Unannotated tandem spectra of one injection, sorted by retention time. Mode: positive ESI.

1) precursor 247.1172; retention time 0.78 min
166.090: 7; 177.932: 14; 212.092: 10; 219.017: 11; 247.119: 100

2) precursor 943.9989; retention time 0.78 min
440.946: 2; 560.906: 3; 663.484: 3; 697.704: 7; 762.704: 8; 943.990: 100

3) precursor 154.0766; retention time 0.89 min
105.036: 20; 117.024: 11; 117.091: 10; 118.097: 16; 125.009: 12; 134.064: 20; 135.098: 8; 136.104: 14; 144.025: 24; 154.075: 100

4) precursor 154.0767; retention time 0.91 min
88.955: 12; 105.039: 13; 106.989: 14; 118.095: 11; 131.973: 8; 135.947: 11; 136.073: 10; 143.019: 13; 144.034: 15; 154.073: 100

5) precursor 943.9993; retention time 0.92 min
157.088: 2; 441.433: 6; 592.684: 7; 677.988: 3; 687.297: 4; 770.983: 4; 863.700: 5; 876.776: 7; 943.993: 100

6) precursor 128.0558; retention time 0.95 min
79.053: 36; 100.949: 50; 105.038: 23; 114.044: 100

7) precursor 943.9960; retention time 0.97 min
157.081: 12; 451.486: 7; 597.032: 8; 658.783: 7; 695.758: 9; 712.804: 2; 752.758: 2; 760.811: 6; 799.896: 5; 943.992: 100

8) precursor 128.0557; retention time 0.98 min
87.033: 15; 99.005: 16; 105.039: 12; 114.043: 100; 117.014: 11

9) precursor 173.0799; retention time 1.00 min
133.007: 18; 138.965: 21; 163.964: 26; 173.079: 100

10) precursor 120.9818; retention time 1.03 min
84.959: 100; 84.982: 8; 88.021: 8; 100.024: 4; 102.969: 26; 120.983: 18

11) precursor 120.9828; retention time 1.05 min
84.959: 100; 84.984: 27; 102.969: 30; 120.982: 79

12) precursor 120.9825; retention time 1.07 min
84.959: 100; 102.972: 56; 104.005: 9; 120.981: 98

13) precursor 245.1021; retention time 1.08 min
186.045: 19; 225.997: 11; 234.938: 8; 245.099: 100

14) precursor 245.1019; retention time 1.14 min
137.100: 12; 163.029: 9; 198.936: 12; 216.911: 10; 245.099: 100

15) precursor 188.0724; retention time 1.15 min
84.958: 18; 134.942: 16; 143.999: 15; 170.064: 16; 170.960: 18; 188.073: 100

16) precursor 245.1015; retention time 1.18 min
177.979: 8; 198.960: 7; 209.097: 9; 227.034: 7; 245.100: 100

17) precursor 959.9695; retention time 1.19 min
662.844: 10; 702.706: 30; 707.706: 19; 831.653: 10; 865.218: 11; 905.992: 13; 909.954: 10; 957.974: 14; 958.039: 10; 959.968: 100

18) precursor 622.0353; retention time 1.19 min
329.965: 14; 344.876: 14; 391.927: 14; 393.970: 13; 416.932: 14; 443.886: 11; 476.741: 13; 497.996: 12; 588.802: 12; 622.030: 100

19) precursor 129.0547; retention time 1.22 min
108.999: 22; 111.011: 19; 129.052: 100

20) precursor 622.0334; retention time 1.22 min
267.940: 18; 413.978: 15; 428.987: 12; 446.869: 17; 455.984: 13; 477.040: 11; 508.229: 16; 540.005: 35; 558.017: 19; 622.034: 100

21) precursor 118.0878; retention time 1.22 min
113.357: 5; 118.087: 100

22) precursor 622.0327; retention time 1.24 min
248.915: 10; 253.950: 10; 308.946: 10; 373.223: 9; 393.977: 8; 394.974: 11; 416.444: 11; 431.955: 11; 529.512: 15; 622.026: 100

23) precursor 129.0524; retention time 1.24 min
105.037: 35; 114.044: 35; 127.023: 37; 129.054: 100

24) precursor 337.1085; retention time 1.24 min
117.092: 100; 129.056: 65; 205.102: 87; 238.872: 74; 240.886: 87; 292.915: 65; 309.911: 67; 310.934: 64; 334.761: 63; 335.235: 59

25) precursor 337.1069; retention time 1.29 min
215.896: 32; 276.071: 21; 278.082: 24; 279.113: 29; 285.882: 27; 296.893: 19; 300.129: 22; 308.973: 20; 335.171: 29; 337.105: 100

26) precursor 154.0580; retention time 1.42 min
103.019: 23; 106.993: 18; 125.009: 19; 134.982: 20; 136.065: 11; 154.059: 100

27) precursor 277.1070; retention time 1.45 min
144.996: 10; 194.919: 8; 207.060: 12; 234.953: 9; 237.070: 11; 252.959: 12; 257.027: 7; 258.910: 11; 275.237: 9; 277.104: 100

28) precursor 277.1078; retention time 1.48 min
180.971: 17; 191.055: 26; 212.922: 22; 217.075: 19; 221.921: 41; 233.073: 20; 235.952: 27; 237.084: 13; 258.909: 16; 277.107: 100

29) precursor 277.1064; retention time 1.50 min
197.155: 21; 198.957: 21; 204.948: 22; 225.907: 21; 234.961: 26; 238.034: 18; 242.894: 21; 248.941: 31; 252.946: 19; 277.104: 100

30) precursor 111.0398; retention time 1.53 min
96.008: 40; 97.033: 100

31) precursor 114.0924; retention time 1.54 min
114.053: 10; 114.092: 100; 114.581: 4

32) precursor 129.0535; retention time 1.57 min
117.045: 29; 129.053: 100

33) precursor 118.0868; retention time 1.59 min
97.487: 18; 118.086: 100

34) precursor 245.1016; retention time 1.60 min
123.115: 13; 157.942: 14; 190.916: 8; 245.099: 100

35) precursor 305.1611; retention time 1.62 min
140.040: 17; 156.026: 18; 180.950: 59; 253.251: 16; 257.066: 100; 285.288: 54; 303.367: 83

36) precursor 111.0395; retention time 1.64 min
79.019: 28; 81.521: 31; 88.025: 54; 88.523: 24; 90.526: 100; 98.516: 22; 99.532: 75; 107.522: 7; 108.541: 29; 108.571: 19

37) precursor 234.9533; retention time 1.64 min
198.930: 59; 201.947: 60; 205.038: 47; 206.992: 36; 215.919: 47; 223.129: 68; 228.965: 43; 234.953: 100

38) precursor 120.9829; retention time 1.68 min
84.959: 100; 102.970: 32; 109.884: 4; 120.984: 21

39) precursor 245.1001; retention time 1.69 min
182.983: 30; 204.016: 31; 209.028: 25; 222.939: 32; 245.100: 100

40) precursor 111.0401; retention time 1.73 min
90.525: 5; 92.522: 18; 98.513: 42; 99.016: 25; 99.529: 100; 100.030: 35; 100.528: 10; 108.508: 22

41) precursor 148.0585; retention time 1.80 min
117.038: 34; 126.044: 31; 139.053: 100; 140.071: 10; 148.058: 66

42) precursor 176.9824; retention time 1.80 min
89.058: 65; 125.000: 61; 158.001: 51; 158.971: 39; 176.984: 100

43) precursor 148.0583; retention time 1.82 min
116.962: 20; 119.001: 21; 134.030: 28; 135.056: 28; 139.054: 100; 148.059: 23

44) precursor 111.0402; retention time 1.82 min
87.003: 100; 90.008: 80; 99.010: 92

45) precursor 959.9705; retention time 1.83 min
536.900: 61; 542.718: 55; 677.999: 100; 764.831: 76; 799.134: 74; 901.993: 54; 957.979: 13

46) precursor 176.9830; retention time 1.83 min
115.969: 86; 125.002: 50; 134.983: 19; 142.985: 100; 158.005: 30; 159.973: 68

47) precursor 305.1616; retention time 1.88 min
107.069: 17; 178.921: 16; 263.902: 12; 270.945: 12; 281.915: 14; 285.306: 17; 286.944: 11; 305.157: 100

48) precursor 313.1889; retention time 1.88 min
113.130: 32; 149.087: 30; 206.918: 24; 207.125: 25; 233.931: 21; 237.904: 18; 251.086: 24; 276.906: 35; 307.968: 18; 313.191: 100

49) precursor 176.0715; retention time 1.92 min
106.991: 13; 116.975: 25; 128.955: 9; 155.055: 22; 156.963: 10; 157.020: 13; 176.070: 100

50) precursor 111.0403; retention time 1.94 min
83.959: 53; 87.002: 97; 88.092: 18; 90.005: 36; 97.028: 100; 99.015: 57; 100.029: 47

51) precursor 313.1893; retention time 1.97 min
89.063: 31; 101.056: 30; 133.087: 29; 145.089: 32; 189.115: 20; 207.129: 21; 208.131: 19; 239.152: 22; 276.908: 20; 313.187: 100

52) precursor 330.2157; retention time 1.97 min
133.085: 27; 213.883: 26; 236.865: 20; 251.039: 16; 276.902: 23; 294.920: 38; 297.970: 14; 312.921: 21; 313.185: 100; 314.200: 23

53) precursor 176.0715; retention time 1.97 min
133.982: 12; 141.960: 8; 154.053: 9; 157.957: 10; 176.071: 100

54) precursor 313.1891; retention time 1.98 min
89.059: 31; 101.061: 41; 107.083: 19; 145.086: 49; 149.059: 16; 163.098: 24; 189.906: 17; 219.896: 17; 226.133: 26; 313.191: 100

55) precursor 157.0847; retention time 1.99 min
95.084: 15; 102.968: 4; 115.969: 1; 133.979: 13; 142.988: 16; 157.086: 100

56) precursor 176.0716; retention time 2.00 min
101.058: 4; 119.039: 6; 123.035: 7; 141.048: 4; 154.059: 15; 156.978: 4; 160.034: 1; 173.023: 3; 176.070: 100

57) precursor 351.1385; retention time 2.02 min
270.095: 37; 294.871: 29; 299.912: 27; 307.108: 29; 307.861: 24; 312.871: 27; 313.218: 34; 320.976: 44; 349.147: 30; 351.142: 100

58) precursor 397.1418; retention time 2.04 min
189.055: 12; 193.036: 12; 250.972: 9; 264.086: 18; 307.113: 9; 308.107: 8; 351.135: 100; 352.135: 33; 394.888: 8; 395.311: 11

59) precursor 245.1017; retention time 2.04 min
102.089: 25; 124.121: 17; 175.087: 17; 184.987: 19; 245.103: 100

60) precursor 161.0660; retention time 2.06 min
104.031: 3; 113.035: 2; 117.037: 2; 126.044: 5; 138.990: 2; 139.051: 23; 139.090: 1; 140.060: 2; 148.058: 10; 161.065: 100

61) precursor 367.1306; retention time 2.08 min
189.043: 7; 207.053: 12; 233.071: 9; 251.082: 11; 259.090: 3; 277.097: 16; 295.105: 3; 321.123: 100; 321.196: 5; 322.126: 16

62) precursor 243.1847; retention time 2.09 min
95.083: 12; 102.092: 27; 123.121: 10; 129.099: 9; 226.108: 9; 227.151: 10; 241.142: 3; 243.183: 100

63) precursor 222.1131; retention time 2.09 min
100.781: 4; 159.966: 16; 198.474: 19; 208.515: 4; 222.111: 100

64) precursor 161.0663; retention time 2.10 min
95.027: 2; 100.992: 1; 113.030: 1; 114.939: 1; 117.039: 4; 126.044: 4; 139.052: 31; 148.058: 7; 151.046: 1; 161.066: 100

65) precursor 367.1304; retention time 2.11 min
189.044: 7; 207.054: 5; 233.070: 8; 234.073: 2; 251.081: 4; 277.097: 12; 295.104: 2; 321.124: 100; 322.128: 16; 367.127: 2

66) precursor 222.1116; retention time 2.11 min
95.084: 27; 102.091: 37; 123.118: 22; 133.091: 25; 150.013: 37; 161.061: 23; 178.115: 9; 182.985: 29; 184.987: 33; 222.111: 100

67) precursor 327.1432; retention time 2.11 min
129.052: 10; 143.123: 10; 189.039: 10; 193.068: 12; 212.980: 13; 233.132: 9; 283.175: 25; 307.132: 100; 308.140: 19; 327.145: 22

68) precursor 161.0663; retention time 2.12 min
100.992: 1; 115.077: 2; 117.038: 4; 125.987: 1; 126.045: 6; 135.054: 1; 139.051: 29; 145.019: 3; 148.057: 5; 161.065: 100

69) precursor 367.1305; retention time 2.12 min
189.044: 6; 207.054: 6; 233.070: 13; 251.080: 7; 252.088: 2; 277.096: 14; 321.123: 100; 322.125: 13; 323.126: 2; 367.128: 3

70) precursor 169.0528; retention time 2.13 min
124.075: 35; 125.024: 23; 134.977: 7; 143.033: 27; 165.007: 26; 169.049: 100

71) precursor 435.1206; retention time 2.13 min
189.041: 15; 233.072: 25; 253.084: 9; 277.095: 24; 305.148: 12; 321.123: 100; 322.121: 11; 330.224: 6; 343.105: 8; 435.116: 31

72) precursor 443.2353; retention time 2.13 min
161.066: 100; 162.062: 4; 234.074: 2; 283.182: 4; 302.151: 41; 302.820: 2; 303.147: 3; 304.147: 2; 393.080: 2; 441.283: 3

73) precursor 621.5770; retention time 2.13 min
139.053: 16; 155.070: 13; 161.065: 100; 233.067: 12; 248.971: 13; 338.097: 21; 348.865: 13; 451.380: 16; 483.463: 13; 532.740: 14

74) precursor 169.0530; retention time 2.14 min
85.071: 6; 110.978: 5; 113.039: 6; 115.966: 6; 130.049: 7; 147.035: 10; 151.095: 8; 151.151: 5; 153.091: 5; 169.052: 100

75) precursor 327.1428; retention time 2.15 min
173.103: 8; 177.112: 8; 193.062: 12; 195.059: 21; 220.076: 7; 263.107: 7; 283.169: 11; 307.135: 100; 309.134: 10; 327.139: 22

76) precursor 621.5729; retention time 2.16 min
137.063: 50; 161.062: 100; 274.940: 54; 294.828: 72; 398.973: 83; 400.800: 74; 431.417: 59; 455.986: 51; 466.787: 54; 535.960: 54

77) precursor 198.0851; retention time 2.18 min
94.064: 4; 111.973: 5; 170.961: 7; 174.976: 4; 176.077: 10; 176.978: 5; 179.011: 6; 191.022: 7; 194.987: 4; 198.084: 100

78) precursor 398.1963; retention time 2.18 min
145.083: 31; 263.133: 33; 304.961: 28; 334.219: 25; 350.888: 32; 358.885: 45; 377.884: 27; 381.250: 36; 396.136: 36; 398.193: 100

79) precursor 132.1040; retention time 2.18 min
86.097: 100; 100.022: 28; 113.962: 27; 116.000: 24; 132.101: 34

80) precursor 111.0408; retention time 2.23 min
79.180: 3; 80.822: 8; 87.004: 14; 98.514: 22; 99.531: 100; 103.545: 6; 108.540: 42

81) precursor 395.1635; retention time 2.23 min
233.085: 21; 256.881: 17; 276.855: 18; 304.206: 20; 310.094: 24; 311.907: 19; 335.113: 22; 343.671: 22; 353.209: 18; 395.166: 100

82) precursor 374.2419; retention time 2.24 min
88.055: 6; 89.060: 8; 133.090: 12; 239.142: 7; 269.159: 8; 277.077: 10; 309.878: 7; 357.211: 100; 358.218: 23; 359.234: 7

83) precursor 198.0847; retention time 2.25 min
129.068: 6; 154.060: 26; 176.071: 37; 179.068: 6; 198.085: 100

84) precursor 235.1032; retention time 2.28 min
133.049: 25; 175.072: 6; 185.902: 28; 213.087: 34; 219.068: 14; 235.103: 100

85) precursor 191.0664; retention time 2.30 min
138.030: 9; 147.039: 9; 160.987: 2; 162.008: 10; 179.002: 11; 182.059: 12; 188.033: 1; 191.065: 100

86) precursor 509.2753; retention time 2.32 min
161.065: 3; 183.078: 100; 184.079: 3; 233.075: 1; 346.176: 16; 346.676: 4; 347.176: 2

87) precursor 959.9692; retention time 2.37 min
309.070: 26; 423.208: 18; 434.902: 18; 639.586: 25; 740.839: 24; 852.511: 20; 854.024: 23; 902.012: 19; 920.650: 21; 959.974: 100

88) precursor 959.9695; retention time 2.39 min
287.053: 17; 475.770: 17; 721.447: 14; 743.726: 16; 789.991: 19; 791.988: 19; 801.288: 14; 821.154: 28; 874.658: 14; 959.963: 100

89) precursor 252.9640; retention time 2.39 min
156.095: 17; 198.929: 30; 203.916: 13; 213.042: 13; 218.992: 10; 234.952: 100; 235.055: 11; 235.957: 17; 248.943: 13; 252.965: 60

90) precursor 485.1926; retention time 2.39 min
216.023: 43; 278.098: 33; 305.923: 37; 332.873: 48; 351.121: 39; 363.991: 43; 368.896: 40; 439.185: 100; 440.189: 100; 449.757: 47

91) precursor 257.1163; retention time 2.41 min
102.091: 19; 133.091: 28; 154.059: 34; 167.063: 20; 202.111: 59; 204.085: 36; 210.063: 18; 235.099: 25; 239.157: 43; 257.120: 100

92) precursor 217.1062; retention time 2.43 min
97.992: 12; 156.962: 11; 165.927: 11; 175.049: 10; 186.084: 19; 195.061: 4; 199.110: 12; 206.944: 12; 217.105: 100

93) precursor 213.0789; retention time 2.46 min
134.972: 43; 138.031: 50; 147.036: 44; 176.985: 21; 182.061: 22; 191.062: 42; 193.984: 21; 205.016: 41; 207.034: 25; 213.077: 100

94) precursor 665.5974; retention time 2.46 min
161.067: 5; 183.077: 10; 205.091: 100; 206.093: 5; 207.092: 4; 233.072: 3; 251.082: 4; 277.094: 5; 409.178: 16; 410.183: 3

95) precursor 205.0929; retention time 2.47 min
139.051: 2; 145.019: 1; 152.057: 1; 161.065: 12; 174.072: 1; 181.038: 1; 183.078: 27; 184.080: 1; 189.044: 5; 205.091: 100

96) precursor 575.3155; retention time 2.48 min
183.077: 21; 205.094: 100; 319.896: 12; 329.886: 9; 390.200: 31; 390.707: 18; 398.857: 10; 432.835: 10; 451.313: 10; 477.831: 11

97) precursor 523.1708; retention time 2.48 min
233.084: 48; 235.100: 42; 336.131: 49; 409.167: 100; 410.171: 45; 431.162: 51; 480.485: 56; 488.111: 48; 498.995: 39; 506.841: 44

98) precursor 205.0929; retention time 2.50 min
126.046: 3; 137.014: 3; 145.948: 2; 148.057: 4; 152.056: 3; 161.066: 10; 174.071: 2; 183.078: 40; 189.041: 8; 205.090: 100

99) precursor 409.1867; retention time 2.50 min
127.076: 7; 177.057: 10; 309.082: 8; 315.851: 8; 317.328: 8; 380.822: 10; 406.920: 11; 407.193: 16; 407.214: 13; 409.182: 100

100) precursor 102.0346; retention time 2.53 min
84.958: 97; 86.084: 23; 88.022: 100; 90.039: 45; 97.032: 24

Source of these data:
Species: Homo sapiens
Acquired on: maXis
Preparation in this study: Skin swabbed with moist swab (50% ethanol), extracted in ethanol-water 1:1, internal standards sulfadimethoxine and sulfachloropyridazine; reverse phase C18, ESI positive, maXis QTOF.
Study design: Skin swabs from healthy women were analysed by LC-MS/MS to study chemical changes on facial skin relevant to a beauty product. Samples come from several skin sites (A and B series, sites 01-03) across panelists and plates, with blanks and a reference personal care product.
Sample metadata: clinical group: healthy; extract: ethanol-water 1:1; method: C18 reverse phase, ESI positive, maXis; material: facial skin swab
Title: Shiseido skin samples
